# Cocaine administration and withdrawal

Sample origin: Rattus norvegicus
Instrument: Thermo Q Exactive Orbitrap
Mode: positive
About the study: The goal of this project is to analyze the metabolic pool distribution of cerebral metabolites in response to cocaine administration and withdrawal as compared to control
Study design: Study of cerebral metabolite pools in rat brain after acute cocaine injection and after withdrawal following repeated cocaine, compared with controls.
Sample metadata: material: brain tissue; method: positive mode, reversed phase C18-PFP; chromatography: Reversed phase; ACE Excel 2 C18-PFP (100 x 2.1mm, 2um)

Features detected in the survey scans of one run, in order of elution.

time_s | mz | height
176 | 994.1 | 3.2e4
176 | 437.4 | 3.1e4
176 | 806.6 | 3.1e4
176 | 506.3 | 3.0e4
176 | 658.7 | 2.8e4
176 | 750.8 | 2.4e4
176 | 913.9 | 2.4e4
177 | 612.8 | 1.0e5
177 | 613.8 | 8.8e4
177 | 817.1 | 7.5e4
177 | 653.4 | 5.2e4
177 | 646.4 | 3.4e4
177 | 807.0 | 3.2e4
177 | 691.7 | 3.1e4
177 | 880.1 | 2.7e4
177 | 853.5 | 2.7e4
177 | 208.1 | 2.6e4
177 | 686.5 | 7.7e4
177 | 651.2 | 5.9e4
177 | 811.3 | 5.8e4
177 | 846.2 | 4.4e4
177 | 656.7 | 4.1e4
177 | 580.4 | 3.7e4
177 | 633.7 | 3.3e4
177 | 667.7 | 3.1e4
177 | 850.2 | 3.0e4
177 | 749.0 | 2.7e4
177 | 868.8 | 2.7e4
177 | 746.4 | 2.7e4
177 | 826.1 | 2.5e4
177 | 886.1 | 2.4e4
177 | 579.8 | 6.1e4
177 | 735.3 | 5.2e4
177 | 715.1 | 4.6e4
177 | 918.6 | 4.4e4
177 | 814.2 | 4.4e4
177 | 927.5 | 3.7e4
177 | 624.0 | 3.5e4
177 | 664.1 | 3.2e4
177 | 568.7 | 2.6e4
177 | 976.5 | 2.6e4
177 | 915.2 | 2.4e4
177 | 650.4 | 2.4e4
178 | 723.9 | 9.1e4
178 | 722.7 | 5.6e4
178 | 686.9 | 5.3e4
178 | 816.8 | 5.1e4
178 | 810.7 | 4.8e4
178 | 576.0 | 4.2e4
178 | 653.7 | 3.1e4
178 | 933.1 | 2.6e4
178 | 659.7 | 2.5e4
178 | 723.3 | 8.0e4
178 | 632.7 | 7.8e4
178 | 696.1 | 4.8e4
178 | 747.5 | 3.9e4
178 | 611.5 | 3.9e4
178 | 715.6 | 3.9e4
178 | 262.1 | 3.4e4
178 | 878.8 | 3.2e4
178 | 698.2 | 3.1e4
178 | 645.6 | 3.0e4
178 | 954.5 | 2.6e4
178 | 619.7 | 2.4e4
178 | 566.8 | 2.4e4
179 | 758.3 | 8.0e4
179 | 800.6 | 6.1e4
179 | 813.4 | 4.9e4
179 | 94.8 | 4.4e4
179 | 105.1 | 4.2e4
179 | 162.1 | 4.0e4
179 | 688.8 | 3.6e4
179 | 730.0 | 2.8e4
179 | 279.2 | 9.3e4
179 | 609.1 | 8.6e4
179 | 280.2 | 6.4e4
179 | 841.4 | 5.6e4
179 | 710.2 | 4.7e4
179 | 636.7 | 4.7e4
179 | 842.8 | 4.2e4
179 | 621.1 | 3.5e4
179 | 971.6 | 3.4e4
179 | 281.3 | 3.3e4
179 | 630.6 | 2.8e4
179 | 694.0 | 2.7e4
179 | 689.2 | 2.5e4
179 | 796.3 | 2.5e4
179 | 706.7 | 2.5e4
180 | 216.2 | 8.2e4
180 | 609.7 | 7.9e4
180 | 608.8 | 5.8e4
180 | 583.5 | 5.6e4
180 | 711.6 | 4.7e4
180 | 606.8 | 4.3e4
180 | 812.9 | 3.7e4
180 | 597.6 | 3.6e4
180 | 747.1 | 3.4e4
180 | 787.8 | 3.4e4
180 | 625.0 | 3.3e4
180 | 826.8 | 3.1e4
